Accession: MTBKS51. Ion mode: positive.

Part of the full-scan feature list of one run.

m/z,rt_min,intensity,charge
492.458,14.91,9.5e1,-
529.436,14.91,6.7e1,-
464.419,14.91,6.7e1,-
423.356,14.91,5.6e1,-
111.522,14.92,1.1e2,-
143.964,14.92,1.0e2,-
141.959,14.92,4.9e1,-
502.446,14.92,4.3e1,-
421.355,14.92,4.1e1,-
425.375,14.92,3.8e1,-
604.570,14.92,3.6e1,-
517.458,14.92,3.4e1,-
394.352,14.92,3.3e1,-
493.456,14.93,6.4e1,-
498.401,14.93,6.3e1,-
491.437,14.93,4.4e1,-
538.534,14.93,4.4e1,-
622.621,14.93,3.8e1,-
449.384,14.93,3.2e1,-
541.449,14.93,3.0e1,-
438.388,14.93,7.8e1,-
424.373,14.93,7.4e1,-
530.463,14.93,5.1e1,-
467.436,14.93,5.1e1,-
562.530,14.93,4.7e1,-
531.466,14.93,3.7e1,-
463.410,14.93,3.4e1,-
456.458,14.94,5.1e1,-
357.261,14.94,3.4e1,-
570.461,14.95,1.0e2,1
582.594,14.95,3.9e1,-
366.322,14.96,6.6e1,-
396.338,14.96,5.6e1,-
445.334,14.96,5.5e1,-
459.352,14.96,3.9e1,-
453.789,14.96,3.5e1,-
503.438,14.96,3.3e1,-
415.303,14.96,3.2e1,-
143.961,14.97,1.0e2,-
542.442,14.97,6.9e1,-
481.461,14.97,6.0e1,-
335.285,14.97,4.8e1,-
434.370,14.97,3.0e1,-
524.510,14.98,5.6e1,-
584.486,14.98,5.5e1,-
408.364,14.98,5.1e1,-
493.462,14.98,5.0e1,-
423.347,14.98,4.8e1,-
500.421,14.98,3.6e1,-
176.960,14.98,3.1e1,-
409.363,14.98,3.0e1,-
614.487,14.98,9.8e1,-
505.453,14.98,4.6e1,-
634.623,14.98,3.6e1,-
574.535,14.99,5.5e1,-
469.449,14.99,5.3e1,-
600.487,14.99,5.2e1,-
516.450,14.99,5.1e1,-
380.327,14.99,4.5e1,-
790.589,14.99,4.3e1,-
428.424,14.99,3.3e1,-
456.450,15.00,4.8e1,-
156.991,15.00,3.1e1,-
422.374,15.01,4.8e1,-
443.343,15.01,4.6e1,-
442.444,15.01,4.3e1,-
537.515,15.01,3.9e1,-
659.525,15.01,3.5e1,-
407.343,15.01,3.3e1,-
538.527,15.02,5.5e1,-
394.349,15.02,4.5e1,-
551.532,15.02,4.5e1,-
560.523,15.02,4.1e1,-
511.498,15.02,3.7e1,-
526.535,15.02,3.1e1,-
493.454,15.03,6.0e1,-
578.561,15.03,5.9e1,-
566.574,15.03,5.5e1,-
496.408,15.03,4.3e1,-
427.391,15.03,4.0e1,-
672.530,15.03,3.8e1,-
616.576,15.03,3.5e1,-
582.612,15.03,3.4e1,-
555.445,15.03,3.0e1,-
662.652,15.03,3.0e1,-
141.961,15.04,6.2e1,-
622.632,15.04,4.7e1,-
469.458,15.04,4.6e1,-
149.025,15.04,4.6e1,-
286.908,15.04,4.3e1,-
592.583,15.04,4.2e1,-
804.609,15.04,3.1e1,-
455.455,15.04,3.0e1,-
702.539,15.04,7.5e1,-
509.486,15.04,5.6e1,-
491.440,15.04,5.1e1,-
604.574,15.04,4.9e1,-
357.267,15.04,4.5e1,-
241.890,15.04,4.3e1,-
525.526,15.04,3.2e1,-
528.424,15.05,1.1e2,-
243.887,15.05,9.8e1,-
496.484,15.05,9.8e1,-
558.491,15.05,5.5e1,-
495.477,15.05,5.2e1,-
426.409,15.05,4.4e1,-
380.337,15.05,4.4e1,-
499.397,15.05,4.1e1,-
760.591,15.05,3.4e1,-
377.318,15.05,3.2e1,-
650.658,15.05,3.2e1,-
508.486,15.06,1.0e2,-
556.454,15.06,7.0e1,-
476.422,15.06,6.4e1,-
467.441,15.06,6.2e1,-
590.562,15.06,5.1e1,-
519.470,15.06,5.0e1,-
484.498,15.06,4.6e1,-
686.539,15.06,3.4e1,-
638.671,15.06,3.2e1,-
424.377,15.07,7.4e1,-
524.509,15.07,6.9e1,-
536.524,15.07,6.5e1,-
465.412,15.07,6.2e1,-
450.411,15.07,5.7e1,-
481.454,15.07,5.6e1,-
485.395,15.07,5.1e1,-
565.560,15.07,3.3e1,-
510.495,15.08,9.0e1,-
615.499,15.08,6.0e1,-
475.411,15.08,6.0e1,-
423.356,15.08,5.3e1,-
618.593,15.08,4.8e1,-
561.527,15.08,3.9e1,-
605.592,15.08,3.2e1,-
535.497,15.09,4.8e1,-
154.980,15.09,3.7e1,-
448.390,15.09,3.7e1,-
270.284,15.09,3.6e1,-
648.648,15.09,3.5e1,-
660.515,15.09,3.1e1,-
451.401,15.09,5.5e1,-
462.402,15.09,4.7e1,-
659.541,15.09,4.6e1,-
636.641,15.09,4.1e1,-
158.967,15.09,3.8e1,-
747.568,15.09,3.5e1,-
570.468,15.10,1.1e2,-
518.471,15.10,8.7e1,-
456.458,15.10,6.6e1,1
366.320,15.10,6.5e1,-
422.378,15.10,5.9e1,-
560.509,15.10,5.7e1,-
149.955,15.10,5.3e1,-
634.617,15.10,4.7e1,-
241.884,15.10,4.7e1,-
608.611,15.10,4.3e1,-
515.433,15.10,3.7e1,-
540.442,15.11,5.8e1,-
620.609,15.11,5.0e1,-
539.536,15.11,3.9e1,-
428.419,15.11,3.3e1,-
595.613,15.11,3.1e1,-
483.456,15.12,6.7e1,-
632.612,15.12,5.0e1,-
412.383,15.12,3.5e1,-
557.463,15.13,5.1e1,-
500.409,15.13,3.3e1,-
474.417,15.13,3.2e1,-
335.280,15.14,8.1e1,-
141.960,15.14,7.6e1,-
502.437,15.14,6.0e1,-
245.884,15.14,5.7e1,-
517.453,15.14,4.8e1,-
442.443,15.14,4.6e1,-
393.321,15.14,3.7e1,-
354.937,15.14,3.2e1,-
499.405,15.14,3.1e1,-
151.958,15.14,3.0e1,-
658.518,15.15,9.2e1,-
507.472,15.15,7.5e1,-
445.329,15.15,6.9e1,-
467.438,15.15,6.7e1,-
530.473,15.15,6.6e1,-
174.966,15.15,4.8e1,-
241.889,15.15,4.5e1,-
582.604,15.15,4.3e1,-
591.562,15.15,4.0e1,-
703.554,15.15,4.0e1,-
579.568,15.15,4.0e1,-
568.590,15.15,3.2e1,-
284.914,15.15,9.2e1,-
422.382,15.15,6.2e1,-
604.582,15.15,6.1e1,-
573.442,15.15,4.7e1,-
435.363,15.15,4.6e1,-
111.279,15.15,4.1e1,-
575.532,15.15,3.9e1,-
464.427,15.16,7.7e1,-
479.439,15.16,6.1e1,-
419.337,15.16,5.2e1,-
153.958,15.16,3.3e1,-
624.642,15.16,3.1e1,-
440.362,15.17,1.1e2,-
424.367,15.17,8.0e1,-
552.539,15.17,6.3e1,-
584.483,15.17,6.2e1,-
482.396,15.17,6.0e1,-
512.520,15.17,5.8e1,1
616.483,15.17,4.9e1,-
509.493,15.18,6.9e1,-
464.420,15.18,6.7e1,-
561.509,15.18,5.5e1,-
485.387,15.18,5.4e1,-
501.413,15.18,3.8e1,-
444.348,15.18,3.6e1,-
478.440,15.19,1.0e2,-
401.291,15.19,7.4e1,-
523.495,15.19,6.7e1,-
554.456,15.19,6.6e1,-
590.567,15.19,6.1e1,-
488.412,15.19,5.2e1,-
453.419,15.19,5.2e1,-
557.468,15.19,4.9e1,-
462.407,15.19,4.6e1,-
256.915,15.19,4.5e1,-
761.592,15.19,3.3e1,-
273.169,15.19,3.3e1,-
546.502,15.20,8.2e1,-
145.958,15.20,7.2e1,-
580.571,15.20,7.2e1,-
453.795,15.20,6.3e1,-
790.606,15.20,4.5e1,-
686.541,15.20,4.2e1,-
313.254,15.20,3.1e1,-
223.991,15.20,1.2e2,-
456.459,15.20,7.2e1,-
396.341,15.20,7.1e1,-
746.568,15.20,6.0e1,-
620.615,15.20,5.8e1,-
503.441,15.20,4.5e1,-
730.576,15.20,3.9e1,-
650.653,15.20,3.5e1,-
499.512,15.20,3.5e1,-
117.962,15.20,3.4e1,-
425.373,15.20,3.3e1,-
224.994,15.20,3.2e1,-
103.960,15.20,3.1e1,-
492.457,15.21,1.1e2,-
408.364,15.21,5.5e1,-
453.786,15.21,5.1e1,-
489.421,15.21,4.3e1,-
439.402,15.21,3.7e1,-
674.504,15.21,3.0e1,-
463.404,15.22,5.0e1,-
659.524,15.22,4.9e1,-
526.536,15.22,4.4e1,-
642.515,15.22,4.3e1,-
102.509,15.22,4.1e1,-
394.343,15.22,3.9e1,-
302.901,15.22,3.9e1,-
592.583,15.23,7.3e1,-
634.625,15.23,5.1e1,-
450.412,15.23,5.0e1,-
577.551,15.23,4.4e1,-
541.442,15.23,3.7e1,-
117.966,15.23,3.6e1,-
663.478,15.23,3.0e1,-
495.471,15.24,8.5e1,-
115.967,15.24,7.9e1,-
529.434,15.24,7.3e1,-
571.473,15.24,6.8e1,-
590.573,15.24,6.3e1,-
436.394,15.24,5.8e1,-
615.503,15.24,5.6e1,-
511.510,15.24,5.5e1,-
408.358,15.24,5.3e1,-
503.430,15.24,4.7e1,-
442.444,15.24,4.5e1,-
241.886,15.24,4.5e1,-
459.344,15.24,4.1e1,-
559.502,15.24,4.1e1,-
473.380,15.24,4.0e1,-
704.545,15.24,3.2e1,-
112.520,15.25,1.1e2,-
507.479,15.25,7.7e1,-
142.993,15.25,7.0e1,-
426.401,15.25,4.5e1,-
499.396,15.25,4.4e1,-
525.528,15.25,4.3e1,-
565.559,15.25,4.2e1,-
437.383,15.25,4.1e1,-
585.488,15.25,4.0e1,-
409.355,15.25,3.5e1,-
313.247,15.25,3.2e1,-
539.544,15.26,4.1e1,-
633.620,15.26,3.5e1,-
407.334,15.26,3.5e1,-
410.356,15.26,1.0e2,-
533.493,15.26,6.5e1,-
391.292,15.26,5.9e1,-
156.994,15.26,5.7e1,-
660.653,15.26,4.4e1,-
443.334,15.26,4.3e1,-
434.371,15.26,4.2e1,-
674.666,15.26,3.8e1,-
678.260,15.26,3.2e1,-
576.546,15.27,8.6e1,-
702.540,15.27,7.4e1,-
516.452,15.27,6.7e1,-
545.478,15.27,6.4e1,-
408.368,15.27,6.3e1,-
101.509,15.27,5.9e1,-
357.268,15.27,5.5e1,-
101.011,15.27,5.0e1,-
462.412,15.27,4.5e1,-
501.420,15.27,4.0e1,-
158.962,15.27,3.1e1,-
548.517,15.28,1.2e2,-
564.551,15.28,9.1e1,-
584.487,15.28,7.2e1,-
588.550,15.28,6.6e1,-
512.515,15.28,6.4e1,-
527.439,15.28,6.1e1,-
646.638,15.28,4.1e1,-
575.413,15.28,3.5e1,-
566.563,15.29,8.1e1,-
628.510,15.29,7.9e1,-
543.451,15.29,5.2e1,-
149.952,15.29,4.4e1,-
660.641,15.29,4.2e1,-
114.017,15.29,3.6e1,-
138.981,15.29,3.1e1,-
550.529,15.30,1.1e2,-
574.540,15.30,8.8e1,-
535.503,15.30,8.0e1,-
540.548,15.30,6.7e1,-
632.611,15.30,5.9e1,-
379.315,15.30,5.4e1,-
111.281,15.30,5.1e1,-
599.509,15.30,4.7e1,-
514.442,15.30,4.6e1,-
439.388,15.30,4.1e1,-
383.224,15.31,4.8e1,-
589.552,15.31,4.4e1,-
460.380,15.31,3.2e1,-
110.020,15.31,9.1e1,-
380.332,15.31,6.2e1,-
616.582,15.31,6.2e1,1
561.522,15.31,5.5e1,-
648.647,15.31,5.5e1,-
582.602,15.31,5.3e1,-
487.380,15.31,5.3e1,-
421.358,15.31,5.0e1,-
158.969,15.31,4.8e1,-
394.353,15.31,4.1e1,-
624.655,15.31,4.1e1,-
117.963,15.31,4.1e1,-
591.580,15.31,3.9e1,-
313.242,15.31,3.5e1,-
363.299,15.31,3.4e1,-
500.514,15.31,3.0e1,-
530.472,15.32,9.7e1,-
483.472,15.32,8.1e1,-
672.535,15.32,7.3e1,-
335.276,15.32,7.1e1,-
565.542,15.32,6.4e1,-
502.443,15.32,6.2e1,-
519.478,15.32,6.0e1,-
545.487,15.32,5.5e1,-
676.664,15.32,3.6e1,-
513.515,15.32,3.4e1,-
457.348,15.32,3.0e1,-
424.370,15.33,1.1e2,-
100.013,15.33,9.1e1,-
568.582,15.33,6.3e1,-
165.992,15.33,6.0e1,-
477.416,15.33,5.7e1,-
642.509,15.33,4.3e1,-
407.344,15.33,3.5e1,-
499.510,15.33,3.1e1,-
568.195,15.33,3.1e1,-
422.367,15.34,6.4e1,-
572.523,15.34,6.0e1,-
441.338,15.34,5.1e1,-
488.414,15.34,5.0e1,-
636.645,15.34,5.0e1,-
449.383,15.34,5.0e1,-
621.607,15.34,4.5e1,-
113.018,15.35,1.1e2,-
504.457,15.35,9.9e1,-
556.464,15.35,9.7e1,-
578.567,15.35,9.1e1,-
512.422,15.35,8.3e1,1
590.565,15.35,7.9e1,1
423.354,15.35,6.9e1,-
313.909,15.35,5.0e1,-
555.466,15.35,4.4e1,-
605.572,15.35,3.9e1,-
372.102,15.35,3.6e1,-
